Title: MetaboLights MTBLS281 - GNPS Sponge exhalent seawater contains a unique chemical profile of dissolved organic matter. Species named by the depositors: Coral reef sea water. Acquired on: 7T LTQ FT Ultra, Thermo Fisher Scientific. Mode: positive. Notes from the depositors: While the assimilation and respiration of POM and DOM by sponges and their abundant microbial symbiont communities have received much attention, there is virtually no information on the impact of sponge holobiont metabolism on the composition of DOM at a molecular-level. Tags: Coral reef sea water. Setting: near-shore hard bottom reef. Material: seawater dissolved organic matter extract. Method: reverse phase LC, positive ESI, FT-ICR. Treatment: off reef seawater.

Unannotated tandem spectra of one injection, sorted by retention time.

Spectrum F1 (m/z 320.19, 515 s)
No.,Product m/z,RA
1,164.1842,25
2,190.0409,190
3,204.0405,44
4,215.1268,32
5,220.0925,65
6,222.0779,75
7,232.2505,82
8,234.1536,40
9,235.0338,28
10,242.2681,31
11,246.2040,64
12,248.1551,38
13,256.0268,34
14,258.1663,65
15,260.1483,89
16,261.1320,26
17,262.2559,42
18,274.1021,183
19,275.1185,31
20,276.1285,157
21,278.1147,45
22,284.1855,132
23,285.0830,40
24,287.9998,30
25,290.3599,25
26,292.1690,42
27,302.1217,999
28,303.1136,129

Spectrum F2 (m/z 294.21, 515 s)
No.,Product m/z,RA
1,176.0998,30
2,178.1950,22
3,190.1025,26
4,203.2219,22
5,208.1393,22
6,220.0339,23
7,232.2152,56
8,234.1835,77
9,235.1719,25
10,236.1548,27
11,248.0983,148
12,249.2279,57
13,250.2201,444
14,250.9753,26
15,258.1219,76
16,259.0580,43
17,262.1519,65
18,266.0613,37
19,275.0913,53
20,276.1315,999
21,277.0521,115
22,284.9478,35

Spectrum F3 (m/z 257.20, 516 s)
No.,Product m/z,RA
1,83.9387,102
2,114.0617,50
3,144.0500,51
4,156.1162,999
5,180.0470,31
6,198.0819,909
7,212.8997,27
8,229.0932,25
9,239.1124,502
10,240.1204,34

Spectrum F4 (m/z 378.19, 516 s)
No.,Product m/z,RA
1,232.1651,33
2,234.9588,27
3,248.1350,32
4,249.2461,32
5,262.0891,28
6,288.0988,40
7,289.2934,40
8,304.0787,36
9,315.1338,29
10,316.1308,75
11,317.0967,68
12,318.1929,103
13,319.1774,29
14,320.2057,35
15,327.7198,27
16,331.1030,59
17,332.1490,181
18,333.1547,123
19,334.2654,232
20,335.3381,40
21,341.2189,30
22,342.3047,150
23,343.1668,37
24,346.1329,51
25,350.1804,61
26,359.2308,464
27,360.1747,999
28,361.1525,246

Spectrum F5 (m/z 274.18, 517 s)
No.,Product m/z,RA
1,160.1969,28
2,160.9364,29
3,174.1340,38
4,175.1083,39
5,176.1338,31
6,186.0033,38
7,188.2233,29
8,200.0309,62
9,201.1349,42
10,202.1270,33
11,210.9538,83
12,214.0527,79
13,215.1339,57
14,218.1090,28
15,228.0608,261
16,229.0649,110
17,230.1211,236
18,231.0760,40
19,232.0999,87
20,237.9916,34
21,241.9488,36
22,244.1098,38
23,245.1393,33
24,246.1062,111
25,256.0839,999
26,257.0031,195
27,259.2156,37
28,264.8268,62

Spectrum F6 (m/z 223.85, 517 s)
No.,Product m/z,RA
1,85.9400,36
2,107.0643,29
3,120.9842,29
4,141.9127,28
5,148.9728,42
6,152.1428,30
7,153.1858,54
8,163.2022,109
9,164.0414,120
10,165.0279,104
11,166.0976,44
12,167.1557,31
13,168.0557,41
14,177.0760,142
15,178.0299,202
16,178.9870,103
17,180.0257,72
18,180.9867,82
19,182.1158,126
20,183.0219,37
21,191.0398,45
22,192.1477,61
23,193.1392,30
24,195.0300,111
25,196.0874,93
26,204.9802,999
27,206.1001,988
28,206.9997,96

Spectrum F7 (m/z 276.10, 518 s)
No.,Product m/z,RA
1,146.0271,33
2,158.0812,61
3,160.0258,74
4,162.0317,64
5,176.1420,63
6,190.0907,36
7,202.1053,58
8,203.1006,65
9,203.9736,44
10,205.1657,36
11,214.1798,36
12,216.0636,116
13,217.1882,32
14,218.0903,39
15,219.9827,50
16,230.1231,296
17,231.1515,81
18,232.0914,386
19,233.0255,45
20,234.1016,45
21,240.1281,55
22,245.1296,118
23,246.0744,90
24,248.2278,99
25,257.2157,73
26,258.0811,999
27,259.0359,85
28,261.1116,41

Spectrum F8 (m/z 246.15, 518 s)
No.,Product m/z,RA
1,215.1107,999
2,218.0789,25
3,228.1065,133
4,246.1527,373

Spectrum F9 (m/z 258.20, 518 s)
No.,Product m/z,RA
1,83.9413,98
2,114.0947,47
3,144.0359,43
4,156.0532,999
5,157.0334,142
6,180.0719,31
7,198.1103,771
8,199.0949,149
9,239.1274,347
10,240.1272,125

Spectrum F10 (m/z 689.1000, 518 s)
No.,Product m/z,RA
1,462.2595,55
2,564.4877,50
3,576.3457,45
4,580.5806,51
5,586.3036,50
6,587.3737,57
7,600.0248,65
8,603.2914,59
9,606.2214,84
10,608.2057,63
11,613.3062,51
12,617.0458,57
13,626.2570,92
14,627.2609,77
15,629.1409,54
16,643.0766,61
17,644.2063,219
18,645.3233,196
19,652.2368,97
20,653.2506,124
21,654.2199,52
22,660.3355,50
23,666.9991,52
24,670.2108,792
25,671.1680,999
26,671.9558,110
27,679.7501,167
28,680.4620,75

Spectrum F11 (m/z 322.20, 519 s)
No.,Product m/z,RA
1,146.9644,30
2,152.0530,20
3,164.0396,21
4,171.2079,27
5,189.0082,23
6,206.1106,118
7,207.0833,38
8,224.0877,85
9,234.2272,28
10,248.1854,29
11,250.0970,29
12,258.1450,43
13,260.1614,123
14,262.1416,96
15,266.1891,28
16,268.2910,24
17,276.1577,88
18,278.1871,203
19,280.1906,36
20,286.1881,288
21,287.1329,23
22,304.1700,999
23,305.1223,112
24,313.0391,32

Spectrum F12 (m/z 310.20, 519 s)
No.,Product m/z,RA
1,170.1440,28
2,178.1955,32
3,180.2124,38
4,182.1790,32
5,194.1280,39
6,196.0028,32
7,210.1401,25
8,211.0348,62
9,222.2086,42
10,226.1833,38
11,236.1087,63
12,246.0520,46
13,248.1774,61
14,250.1526,741
15,253.9270,30
16,264.1573,214
17,265.1632,99
18,266.1771,224
19,268.1141,39
20,274.2126,157
21,274.9970,29
22,278.0862,94
23,282.1273,53
24,283.0560,92
25,291.1558,118
26,292.0956,999
27,293.0645,94
28,310.1973,323

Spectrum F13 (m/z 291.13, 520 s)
No.,Product m/z,RA
1,133.0045,31
2,161.0182,584
3,162.1288,38
4,190.0434,32
5,204.1969,51
6,216.0180,32
7,228.1044,38
8,229.2365,46
9,230.1293,87
10,231.1228,97
11,232.0478,75
12,234.2801,42
13,244.0841,92
14,245.0296,180
15,246.1467,136
16,247.0584,139
17,248.0471,36
18,254.1949,39
19,255.1427,55
20,259.0089,58
21,260.0101,57
22,261.1301,102
23,262.2130,36
24,263.1689,89
25,272.1786,589
26,273.0551,999
27,274.0620,154
28,291.1329,638

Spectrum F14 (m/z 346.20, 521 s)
No.,Product m/z,RA
1,202.1384,22
2,218.0370,25
3,246.1919,22
4,248.1412,36
5,258.0875,23
6,260.1265,25
7,266.1833,26
8,272.1791,31
9,274.2665,52
10,282.2836,27
11,284.2036,60
12,285.1567,32
13,286.1189,57
14,288.3147,24
15,290.1668,28
16,300.1207,140
17,301.1926,62
18,302.1861,171
19,303.2724,41
20,304.2606,34
21,310.1263,89
22,311.1086,40
23,314.1252,44
24,318.2710,79
25,319.1380,29
26,327.2549,86
27,328.1275,999
28,329.1195,205

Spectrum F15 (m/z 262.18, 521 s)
No.,Product m/z,RA
1,161.1622,29
2,168.1070,37
3,174.0429,36
4,175.0245,49
5,175.9020,53
6,188.0659,62
7,189.0657,80
8,190.1208,38
9,192.1143,49
10,200.1210,32
11,201.1873,33
12,202.0710,73
13,202.9867,75
14,204.1987,54
15,206.0419,87
16,216.0975,212
17,217.0782,97
18,218.1271,185
19,219.1494,39
20,219.9911,168
21,226.1880,32
22,230.1916,53
23,232.1198,31
24,233.1616,31
25,234.0674,62
26,243.1180,80
27,244.1039,999
28,244.9676,199

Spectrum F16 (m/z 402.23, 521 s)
No.,Product m/z,RA
1,278.0716,26
2,296.2363,23
3,302.1354,32
4,316.2101,32
5,320.2616,36
6,322.2175,22
7,331.1794,27
8,338.1161,45
9,340.1725,88
10,341.3106,29
11,342.1666,57
12,343.1774,30
13,344.2474,30
14,348.1613,23
15,356.2207,82
16,357.2441,74
17,358.2045,207
18,359.4222,26
19,366.1602,107
20,367.2128,81
21,370.3521,36
22,372.0588,24
23,373.4125,30
24,374.2853,50
25,379.7838,21
26,384.2004,999
27,385.1659,859
28,392.6811,25

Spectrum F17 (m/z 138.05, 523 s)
No.,Product m/z,RA
1,72.0983,48
2,79.0403,44
3,83.9504,22
4,94.1211,22
5,94.9797,77
6,95.9473,999
7,96.9852,298
8,109.9632,342
9,111.0848,177
10,119.9887,553
11,121.1007,200
12,123.0692,59

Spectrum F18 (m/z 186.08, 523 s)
No.,Product m/z,RA
1,60.0250,54
2,87.9219,27
3,98.0879,24
4,123.8687,34
5,125.8976,226
6,126.9517,85
7,130.0935,58
8,138.0125,44
9,140.0266,99
10,142.0858,111
11,144.0172,168
12,154.0898,31
13,156.0827,28
14,158.0646,62
15,167.9696,999
16,169.1101,53
17,176.8365,29

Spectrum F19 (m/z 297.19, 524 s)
No.,Product m/z,RA
1,236.1063,999
2,237.1466,390
3,278.2305,83
4,279.0981,128
5,280.0844,46

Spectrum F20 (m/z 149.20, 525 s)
No.,Product m/z,RA
1,76.9466,136
2,93.0976,249
3,103.0000,25
4,105.9376,45
5,107.0581,411
6,108.0772,405
7,117.0456,289
8,120.9996,999
9,121.9413,95
10,131.0218,497
11,138.0021,113

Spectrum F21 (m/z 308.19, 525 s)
No.,Product m/z,RA
1,190.0594,32
2,203.9141,27
3,208.1255,49
4,222.1396,41
5,230.1762,33
6,233.1938,28
7,234.2351,46
8,235.2171,27
9,237.0710,26
10,244.0814,73
11,246.2725,67
12,248.2080,647
13,249.0708,38
14,250.2468,25
15,252.1706,49
16,260.9379,29
17,262.1764,140
18,263.1056,40
19,264.1243,107
20,265.1270,27
21,272.1891,101
22,273.1224,36
23,275.2544,56
24,276.0646,84
25,280.1198,61
26,289.1664,209
27,290.0933,999
28,291.0998,157

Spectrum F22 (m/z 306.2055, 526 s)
No.,Product m/z,RA
1,100.0047,41
2,147.1162,33
3,171.0293,41
4,175.1926,42
5,189.0679,152
6,203.1160,34
7,207.1669,48
8,218.1152,62
9,220.1461,37
10,230.1420,58
11,231.1618,38
12,232.1025,287
13,233.1475,38
14,244.1201,89
15,246.0930,124
16,247.1138,35
17,260.1577,220
18,261.0537,50
19,262.1761,292
20,264.1355,35
21,270.1165,102
22,274.1583,58
23,275.1006,34
24,278.0071,87
25,287.1176,103
26,288.1739,999
27,289.0739,206
28,296.8763,82

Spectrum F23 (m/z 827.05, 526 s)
No.,Product m/z,RA
1,401.4321,45
2,456.1649,55
3,523.9894,35
4,533.2957,37
5,571.4864,42
6,578.3044,33
7,608.9923,33
8,614.9711,32
9,623.1331,36
10,728.3618,47
11,740.3136,31
12,746.6552,51
13,747.2407,40
14,757.3337,35
15,764.2003,89
16,765.3502,45
17,782.2784,125
18,783.1044,98
19,790.0870,51
20,791.4474,68
21,795.2210,47
22,796.3734,53
23,805.2316,86
24,808.1767,736
25,809.0674,999
26,810.3352,50
27,811.5776,35
28,817.1324,166

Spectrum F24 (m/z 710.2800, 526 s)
No.,Product m/z,RA
1,402.8153,43
2,437.0656,50
3,465.2254,31
4,547.9673,35
5,608.1591,34
6,611.9396,32
7,620.3058,29
8,623.6821,41
9,647.3998,38
10,648.3106,140
11,650.3985,42
12,652.0738,30
13,656.2703,33
14,664.3366,34
15,665.2303,166
16,666.2899,263
17,673.3373,37
18,674.2648,87
19,675.1048,52
20,678.1642,80
21,679.0945,33
22,680.5449,31
23,687.6835,52
24,691.0176,38
25,691.5186,90
26,692.1761,999
27,693.0803,190
28,701.1959,223

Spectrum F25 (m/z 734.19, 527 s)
No.,Product m/z,RA
1,564.4719,44
2,565.7410,35
3,601.3084,72
4,606.0280,34
5,618.6559,43
6,628.5336,55
7,630.0930,41
8,633.4217,35
9,653.9246,54
10,668.1639,40
11,671.9595,71
12,672.4950,33
13,679.9425,60
14,688.0706,47
15,689.1972,170
16,690.0660,221
17,690.8705,43
18,697.1445,132
19,698.2636,238
20,699.0582,100
21,702.8282,131
22,705.6520,34
23,710.9898,40
24,712.1725,54
25,715.3076,576
26,716.1676,999
27,724.2267,99
28,724.9827,60

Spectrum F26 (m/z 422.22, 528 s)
No.,Product m/z,RA
1,192.0604,109
2,216.1934,33
3,248.1335,34
4,322.2910,28
5,330.1737,21
6,340.1344,57
7,342.1323,22
8,358.2186,82
9,359.1940,20
10,360.1071,61
11,362.2171,42
12,363.1602,42
13,364.2015,45
14,368.1808,239
15,375.0873,26
16,376.1708,191
17,377.2227,77
18,378.1834,132
19,379.2293,31
20,386.1719,338
21,387.0785,45
22,390.1685,40
23,403.2157,90
24,404.2057,999
25,405.1264,147
26,412.8856,20

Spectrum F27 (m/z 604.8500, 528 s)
No.,Product m/z,RA
1,391.1395,32
2,489.2802,41
3,516.0569,44
4,523.0422,28
5,524.3132,25
6,526.1620,28
7,530.0877,35
8,541.2787,32
9,542.1987,75
10,543.2308,92
11,545.6235,32
12,550.1638,42
13,551.0166,59
14,558.0173,64
15,559.3284,69
16,560.1414,194
17,561.0411,191
18,567.9868,112
19,569.2026,163
20,572.2561,40
21,573.1221,46
22,576.1581,50
23,586.1356,931
24,587.0942,999
25,587.8489,48
26,588.4177,62
27,595.4547,67
28,596.1785,59

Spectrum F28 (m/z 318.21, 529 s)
No.,Product m/z,RA
1,148.1144,119
2,188.0898,24
3,199.1281,92
4,200.1805,36
5,204.2528,28
6,206.1491,24
7,214.1411,37
8,216.2424,45
9,232.1799,81
10,244.2323,33
11,246.2597,33
12,254.2837,43
13,255.2211,25
14,256.2075,71
15,258.1668,84
16,259.1285,62
17,260.1388,63
18,272.0793,360
19,273.1222,53
20,274.1042,244
21,276.1015,26
22,282.0618,95
23,286.0649,41
24,290.1473,47
25,300.1211,999
26,301.0001,127
27,303.2159,25
28,309.0019,43

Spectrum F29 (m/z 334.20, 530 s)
No.,Product m/z,RA
1,205.0946,39
2,215.2087,107
3,218.2184,27
4,221.0039,23
5,230.1702,27
6,246.1580,30
7,248.1751,31
8,262.1950,20
9,270.1901,20
10,272.2025,56
11,274.1155,102
12,275.2207,23
13,276.1298,26
14,288.1407,133
15,288.9987,27
16,290.2711,141
17,291.0638,24
18,298.1763,100
19,299.0641,21
20,302.0834,61
21,306.1734,91
22,316.1168,999
23,317.0800,191
24,324.9863,57

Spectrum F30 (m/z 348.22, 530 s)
No.,Product m/z,RA
1,218.0821,136
2,230.2208,33
3,242.9870,29
4,244.2269,33
5,247.1816,32
6,258.2629,28
7,260.1924,39
8,262.1696,27
9,274.1676,225
10,275.2081,30
11,284.1436,45
12,286.1412,96
13,287.0182,29
14,288.2108,96
15,289.1209,33
16,290.1435,35
17,302.2124,151
18,303.1565,76
19,304.2239,373
20,305.2905,45
21,312.2427,75
22,313.0566,46
23,316.1440,52
24,319.2702,59
25,320.1863,80
26,329.3879,69
27,330.1620,999
28,331.1858,304

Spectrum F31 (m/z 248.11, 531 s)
No.,Product m/z,RA
1,229.0756,999
2,230.0923,994

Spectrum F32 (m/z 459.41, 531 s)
No.,Product m/z,RA
1,276.1159,32
2,327.2318,40
3,344.2214,39
4,361.2048,47
5,371.2592,45
6,379.0867,35
7,386.1135,34
8,395.1717,32
9,396.0176,38
10,397.2705,91
11,398.1044,41
12,400.1402,64
13,413.0712,94
14,414.1560,115
15,415.1357,223
16,416.2523,151
17,423.1227,110
18,424.0068,160
19,427.1956,56
20,428.4379,52
21,431.2197,40
22,432.1391,38
23,436.6539,40
24,437.4167,32
25,441.1555,999
26,442.1659,796
27,443.1272,65
28,450.2836,33

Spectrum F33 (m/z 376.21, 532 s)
No.,Product m/z,RA
1,230.0635,34
2,261.2602,45
3,270.0447,30
4,272.0972,30
5,288.0303,41
6,290.1512,36
7,294.2425,35
8,303.2041,38
9,304.2483,32
10,312.1678,42
11,314.1158,56
12,316.1752,90
13,317.1770,30
14,318.1637,43
15,329.3005,33
16,330.2470,163
17,331.1795,92
18,332.1843,248
19,333.1542,67
20,340.2245,155
21,341.0312,58
22,344.1872,64
23,346.3036,40
24,348.0359,59
25,357.2867,260
26,358.1624,999
27,359.1209,366
28,366.7729,47

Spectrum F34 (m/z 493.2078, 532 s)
No.,Product m/z,RA
1,229.1073,341
2,247.0464,999
3,413.2439,20
4,431.2619,42
5,439.1011,22
6,440.0950,30
7,447.3165,42
8,448.1878,33
9,449.1624,130
10,456.4441,22
11,457.1564,63
12,458.0811,42
13,474.1902,25
14,475.0773,475
15,476.1969,101
16,484.4543,23

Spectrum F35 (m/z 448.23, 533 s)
No.,Product m/z,RA
1,211.0113,93
2,220.0819,298
3,221.2251,47
4,320.0971,33
5,338.2079,39
6,350.2228,41
7,356.2187,62
8,366.2523,64
9,368.2597,46
10,384.1646,73
11,386.1781,75
12,387.1530,30
13,388.0642,42
14,389.0218,38
15,394.2818,47
16,402.3298,71
17,403.2194,52
18,404.1871,126
19,405.2272,54
20,412.1505,199
21,413.2136,80
22,416.1563,29
23,417.2510,31
24,420.3097,39
25,429.2108,148
26,430.2239,999
27,431.1815,383
28,439.1053,57

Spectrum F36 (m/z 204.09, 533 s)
No.,Product m/z,RA
1,114.0994,23
2,125.9640,319
3,138.0943,57
4,148.0763,22
5,158.0495,40
6,159.1610,29
7,162.0565,63
8,167.9438,249
9,172.1242,22
10,176.0857,108
11,186.0364,999
12,187.0214,70
13,189.2077,50

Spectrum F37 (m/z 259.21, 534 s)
No.,Product m/z,RA
1,113.9067,70
2,125.0533,63
3,127.9268,999
4,168.9385,21
5,173.1394,21
6,182.0849,98
7,187.0924,26
8,199.0849,51
9,200.0578,302
10,202.1238,23
11,213.2325,75
12,214.0963,70
13,215.0506,44
14,216.1509,70
15,217.1726,57
16,222.9717,29
17,224.0598,68
18,229.1087,39
19,230.0243,42
20,231.0607,88
21,232.0305,44
22,240.2875,29
23,241.0382,545
24,242.1735,417
25,243.1162,29

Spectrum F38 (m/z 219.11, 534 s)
No.,Product m/z,RA
1,146.0488,26
2,148.0474,35
3,159.1029,51
4,160.9822,107
5,162.9614,37
6,173.0208,999
7,173.9982,50
8,174.9487,56
9,176.9972,127
10,187.0671,37
11,188.8953,75
12,190.9715,102
13,201.0074,462
14,202.0797,81
15,203.1173,40

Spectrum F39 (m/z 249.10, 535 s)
No.,Product m/z,RA
1,162.0308,40
2,203.1236,44
3,205.0612,42
4,207.0402,21
5,217.0811,44
6,230.1480,74
7,231.0611,999
8,232.1002,44
9,233.2044,38

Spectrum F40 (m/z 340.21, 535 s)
No.,Product m/z,RA
1,119.9479,37
2,166.0688,117
3,224.1625,39
4,224.9932,30
5,226.0485,27
6,258.2486,26
7,260.1078,36
8,262.1183,46
9,265.0220,26
10,267.9106,31
11,276.1761,58
12,278.2081,87
13,280.2297,74
14,281.2290,28
15,294.1152,135
16,294.9625,26
17,296.1320,113
18,297.0931,45
19,304.1447,92
20,305.0730,33
21,308.1963,59
22,309.0138,26
23,310.0721,27
24,312.2606,27
25,316.7349,26
26,322.1878,999
27,323.0682,171
28,340.2143,70

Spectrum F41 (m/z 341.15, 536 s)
No.,Product m/z,RA
1,99.9526,376
2,166.0583,21
3,225.1068,25
4,242.0456,35
5,277.1996,27
6,279.1349,55
7,281.2456,52
8,294.2131,34
9,295.1908,124
10,296.0549,999
11,297.1595,136
12,305.1613,66
13,309.2557,33
14,312.9995,57
15,322.2002,112
16,323.0531,600
17,324.1122,110
18,331.9571,46

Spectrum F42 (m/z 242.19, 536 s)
No.,Product m/z,RA
1,182.0712,139
2,196.2265,31
3,198.0895,34
4,200.2550,32
5,206.1813,21
6,210.0672,43
7,224.1546,999
8,225.0368,38

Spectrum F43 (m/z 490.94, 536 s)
No.,Product m/z,RA
1,363.2489,40
2,403.1537,37
3,411.2452,29
4,426.0449,67
5,427.0075,80
6,428.1880,116
7,429.0997,125
8,430.1945,57
9,431.2446,51
10,432.2445,29
11,436.9855,47
12,444.1807,60
13,445.1345,114
14,446.3031,201
15,447.2065,114
16,454.1869,165
17,455.0676,187
18,458.1370,77
19,459.1576,60
20,461.2202,39
21,463.0064,64
22,468.3523,44
23,472.0748,999
24,473.1707,975
25,474.1288,105
26,481.2397,151
27,481.8708,56
28,482.3779,32

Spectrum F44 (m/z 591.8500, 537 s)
No.,Product m/z,RA
1,234.2969,53
2,331.2742,55
3,374.1516,118
4,376.2548,82
5,399.2444,36
6,404.1231,31
7,502.1730,38
8,528.1185,40
9,528.9001,46
10,530.1138,61
11,531.0374,85
12,532.3110,167
13,538.0081,37
14,545.0984,61
15,546.1140,51
16,547.1956,193
17,548.2142,231
18,555.0569,94
19,556.1123,131
20,557.1814,39
21,559.2287,39
22,565.0067,33
23,569.3079,35
24,572.6342,40
25,573.2287,999
26,574.1655,979
27,575.1378,62
28,583.0885,77

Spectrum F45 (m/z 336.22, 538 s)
No.,Product m/z,RA
1,222.0697,25
2,246.2683,32
3,248.0478,22
4,262.0000,35
5,272.1833,92
6,274.1918,43
7,276.0333,41
8,290.1480,164
9,292.1499,99
10,300.1427,209
11,301.1410,23
12,304.1315,27
13,308.1133,26
14,318.1692,999
15,319.1134,98

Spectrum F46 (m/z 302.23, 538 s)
No.,Product m/z,RA
1,111.9402,132
2,116.0096,148
3,128.0413,51
4,140.9142,36
5,141.9745,103
6,143.0077,76
7,144.9643,43
8,201.1685,358
9,202.1110,106
10,216.1571,58
11,226.0753,111
12,239.0060,74
13,241.1012,43
14,242.1495,78
15,244.2577,201
16,256.1748,390
17,257.0649,54
18,258.0988,103
19,260.2875,41
20,266.2285,61
21,267.1291,48
22,270.1207,52
23,274.0750,111
24,283.1940,56
25,284.0797,670
26,285.1068,272
27,287.1810,999
28,292.9171,72

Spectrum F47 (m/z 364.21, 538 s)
No.,Product m/z,RA
1,119.0460,48
2,145.0423,45
3,206.0182,39
4,218.1551,92
5,229.1595,71
6,234.2037,45
7,247.0912,52
8,250.2236,36
9,264.2408,34
10,284.2462,43
11,292.1346,40
12,300.1850,43
13,302.1748,66
14,303.1034,50
15,304.1653,67
16,306.2381,181
17,310.1698,56
18,317.1891,36
19,318.1667,163
20,319.1441,82
21,320.1849,159
22,328.1273,138
23,332.2845,51
24,336.2495,41
25,345.2011,178
26,346.2133,999
27,347.1051,289
28,354.9736,42

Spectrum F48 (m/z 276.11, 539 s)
No.,Product m/z,RA
1,120.9266,40
2,135.9920,176
3,150.0223,40
4,162.0787,185
5,176.1134,111
6,177.1965,88
7,189.1331,75
8,190.1253,57
9,202.1257,120
10,214.1378,48
11,215.1508,79
12,216.1375,188
13,217.2292,129
14,218.2350,41
15,219.2086,42
16,220.1801,96
17,228.2740,48
18,229.1561,51
19,230.1793,364
20,231.0406,74
21,232.1619,288
22,233.1993,49
23,234.1449,172
24,240.2372,73
25,248.1296,128
26,257.2455,164
27,258.0933,999
28,259.1809,186

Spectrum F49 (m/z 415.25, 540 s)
No.,Product m/z,RA
1,132.9673,506
2,175.0941,33
3,177.0475,425
4,221.0076,239
5,239.1488,94
6,265.1954,108
7,283.0929,90
8,309.1017,170
9,315.0362,30
10,327.1583,359
11,332.2067,33
12,333.2831,33
13,351.0741,37
14,353.1067,100
15,354.0904,36
16,356.2458,49
17,358.4437,43
18,369.1475,85
19,370.1051,50
20,371.1889,428
21,372.1762,88
22,379.1388,141
23,380.1479,64
24,388.2748,35
25,396.1901,94
26,397.1067,999
27,398.2478,351
28,405.6774,30

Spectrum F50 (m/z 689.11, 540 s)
No.,Product m/z,RA
1,519.2393,41
2,528.0793,46
3,556.3425,79
4,596.1882,48
5,599.4649,47
6,600.1412,45
7,607.0704,89
8,614.3247,56
9,624.0987,53
10,625.3217,37
11,626.2448,93
12,627.1958,108
13,628.4000,69
14,629.4705,65
15,638.3319,39
16,643.0387,87
17,644.4635,133
18,645.2367,133
19,652.3436,131
20,653.3067,170
21,656.2942,44
22,657.0693,75
23,661.5220,38
24,667.8201,43
25,670.2241,999
26,671.2117,890
27,672.1452,104
28,679.5815,69

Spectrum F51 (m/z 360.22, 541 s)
No.,Product m/z,RA
1,174.0704,34
2,188.1393,72
3,190.1345,55
4,206.0612,45
5,214.0529,44
6,216.0578,91
7,229.0374,106
8,260.1479,36
9,262.2158,42
10,286.1217,133
11,296.2971,46
12,298.1740,122
13,299.1722,38
14,300.1353,92
15,301.0842,41
16,306.1511,34
17,314.1805,275
18,315.1872,137
19,316.2118,220
20,317.1509,55
21,318.2010,34
22,324.1139,170
23,325.2277,46
24,328.2134,62
25,332.2825,51
26,341.2695,111
27,342.1652,999
28,343.1506,307
